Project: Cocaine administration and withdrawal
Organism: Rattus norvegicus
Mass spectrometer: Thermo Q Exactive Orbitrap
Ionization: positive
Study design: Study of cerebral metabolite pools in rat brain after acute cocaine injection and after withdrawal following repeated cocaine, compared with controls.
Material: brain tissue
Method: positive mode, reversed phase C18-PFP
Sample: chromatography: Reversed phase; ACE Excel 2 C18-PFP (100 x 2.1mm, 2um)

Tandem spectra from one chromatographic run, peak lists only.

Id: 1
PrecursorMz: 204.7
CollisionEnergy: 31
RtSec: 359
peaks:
84.2, 11
149.1, 7
158.1, 6
160.0, 17
161.0, 100
163.0, 7
169.1, 8
170.1, 19
172.0, 16
173.0, 12
177.0, 7
179.0, 16
186.2, 40
187.1, 65
//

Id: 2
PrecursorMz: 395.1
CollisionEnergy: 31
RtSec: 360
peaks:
152.2, 3
153.1, 100
264.0, 2
264.8, 22
//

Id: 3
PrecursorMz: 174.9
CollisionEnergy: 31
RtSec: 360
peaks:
143.1, 100
//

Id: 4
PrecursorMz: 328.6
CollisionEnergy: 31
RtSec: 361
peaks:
283.0, 3
294.8, 4
296.0, 21
296.8, 100
314.6, 10
//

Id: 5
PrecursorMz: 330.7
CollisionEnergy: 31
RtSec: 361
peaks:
296.9, 3
297.8, 38
298.8, 100
315.5, 4
316.6, 10
//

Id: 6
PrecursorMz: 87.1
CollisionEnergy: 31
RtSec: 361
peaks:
55.1, 100
57.1, 10
69.2, 62
87.1, 2
//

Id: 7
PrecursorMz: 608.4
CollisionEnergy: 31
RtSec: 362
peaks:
559.5, 12
573.5, 3
575.4, 2
589.3, 4
590.5, 22
591.3, 100
//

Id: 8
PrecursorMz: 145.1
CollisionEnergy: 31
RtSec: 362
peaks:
85.1, 100
86.1, 6
99.2, 2
101.1, 9
103.2, 4
127.0, 45
//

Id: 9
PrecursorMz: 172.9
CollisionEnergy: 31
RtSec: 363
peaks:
140.9, 100
//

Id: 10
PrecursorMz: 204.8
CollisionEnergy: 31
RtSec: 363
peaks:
84.2, 7
158.1, 6
159.1, 6
160.0, 13
161.0, 100
163.1, 5
169.2, 13
170.1, 31
172.1, 10
173.1, 10
177.0, 4
179.0, 23
186.1, 66
187.1, 99
//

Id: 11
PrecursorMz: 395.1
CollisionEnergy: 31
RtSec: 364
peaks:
152.1, 24
153.1, 100
264.9, 47
309.3, 18
348.0, 17
349.1, 41
349.9, 16
351.0, 23
362.2, 20
363.1, 52
364.0, 26
364.9, 30
376.7, 41
380.4, 15
//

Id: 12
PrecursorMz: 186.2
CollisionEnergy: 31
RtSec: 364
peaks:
110.1, 100
111.2, 11
123.1, 16
126.2, 9
141.2, 6
143.1, 9
151.2, 12
153.1, 23
154.0, 26
155.1, 8
157.0, 8
167.1, 67
168.1, 35
169.0, 95
//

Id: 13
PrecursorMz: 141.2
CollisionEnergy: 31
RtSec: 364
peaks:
58.3, 5
84.1, 92
85.2, 27
95.1, 2
97.0, 35
109.0, 100
122.2, 2
123.1, 6
127.0, 25
141.2, 9
//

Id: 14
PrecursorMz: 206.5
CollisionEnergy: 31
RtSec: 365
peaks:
151.1, 5
161.0, 6
162.0, 5
163.0, 8
170.3, 5
171.1, 7
174.0, 100
175.1, 8
177.1, 7
179.1, 12
188.2, 40
189.1, 26
191.2, 36
192.1, 5
//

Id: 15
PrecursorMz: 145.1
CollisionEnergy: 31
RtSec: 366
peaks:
85.1, 100
86.1, 6
99.1, 2
101.0, 5
103.1, 4
127.0, 44
//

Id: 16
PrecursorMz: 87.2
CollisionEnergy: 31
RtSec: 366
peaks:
55.1, 100
57.1, 9
69.2, 66
//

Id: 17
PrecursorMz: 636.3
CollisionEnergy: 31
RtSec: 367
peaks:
347.3, 8
349.2, 42
350.2, 16
351.2, 100
352.3, 7
368.2, 7
454.9, 6
575.5, 6
589.0, 8
602.9, 10
603.9, 6
616.9, 19
617.7, 15
618.9, 5
//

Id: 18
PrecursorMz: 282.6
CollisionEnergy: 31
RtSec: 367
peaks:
152.9, 28
181.1, 9
223.1, 19
233.1, 9
236.2, 16
237.1, 20
239.0, 17
247.1, 24
250.0, 36
251.2, 45
264.3, 54
265.1, 100
266.0, 12
267.0, 11
//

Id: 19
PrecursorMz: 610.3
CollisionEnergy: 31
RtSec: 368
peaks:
355.0, 3
559.6, 2
560.4, 4
573.5, 2
574.5, 4
591.3, 33
592.2, 100
593.3, 5
//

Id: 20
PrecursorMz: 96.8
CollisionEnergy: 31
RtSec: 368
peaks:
55.2, 100
67.4, 26
68.0, 40
69.0, 95
79.3, 87
//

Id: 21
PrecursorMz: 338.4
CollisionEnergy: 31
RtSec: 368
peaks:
135.2, 5
149.2, 7
163.3, 5
177.1, 4
184.2, 4
198.2, 6
212.2, 6
226.2, 6
240.3, 7
254.3, 7
268.3, 6
282.4, 6
303.3, 63
321.3, 100
//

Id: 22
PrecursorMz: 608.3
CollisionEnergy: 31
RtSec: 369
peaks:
267.2, 2
558.3, 3
559.3, 10
561.2, 3
562.9, 2
573.6, 6
575.4, 4
589.2, 15
590.2, 52
591.3, 100
//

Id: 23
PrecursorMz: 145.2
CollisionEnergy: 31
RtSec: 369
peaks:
85.1, 100
86.2, 7
101.0, 3
103.1, 5
127.0, 47
//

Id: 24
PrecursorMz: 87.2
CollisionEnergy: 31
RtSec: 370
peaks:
55.1, 100
57.1, 11
69.2, 73
//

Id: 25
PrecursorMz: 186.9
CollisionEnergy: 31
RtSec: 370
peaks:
111.1, 23
123.1, 13
126.1, 16
127.2, 9
129.1, 51
140.1, 11
143.1, 13
151.1, 11
154.0, 20
155.1, 95
159.2, 10
168.1, 40
169.1, 100
170.1, 26
//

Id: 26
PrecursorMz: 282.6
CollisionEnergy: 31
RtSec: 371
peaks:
153.0, 100
181.1, 6
220.0, 7
223.2, 10
237.0, 14
238.1, 6
239.0, 7
247.3, 13
249.9, 19
251.1, 41
255.1, 6
264.3, 22
265.1, 63
266.2, 7
//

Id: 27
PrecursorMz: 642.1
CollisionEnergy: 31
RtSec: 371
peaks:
285.3, 25
302.4, 27
581.6, 30
595.1, 25
605.5, 41
608.4, 23
609.3, 72
614.6, 23
622.9, 92
623.6, 100
624.6, 42
634.4, 25
640.6, 26
641.8, 25
//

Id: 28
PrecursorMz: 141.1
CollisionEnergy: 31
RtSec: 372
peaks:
58.1, 4
84.1, 63
85.1, 16
97.0, 12
109.0, 100
123.2, 4
127.0, 25
141.2, 6
//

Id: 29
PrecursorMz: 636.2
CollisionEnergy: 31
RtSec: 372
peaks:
455.1, 40
558.8, 20
575.1, 32
585.4, 21
589.4, 36
592.4, 19
602.8, 86
603.6, 37
604.9, 42
608.0, 19
612.9, 22
617.0, 100
617.8, 67
618.6, 78
//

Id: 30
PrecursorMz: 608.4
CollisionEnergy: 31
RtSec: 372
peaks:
249.3, 2
267.2, 6
551.1, 2
557.3, 6
558.9, 2
559.6, 17
573.5, 3
574.5, 3
575.5, 3
576.4, 3
588.6, 6
589.3, 36
590.6, 49
591.4, 100
//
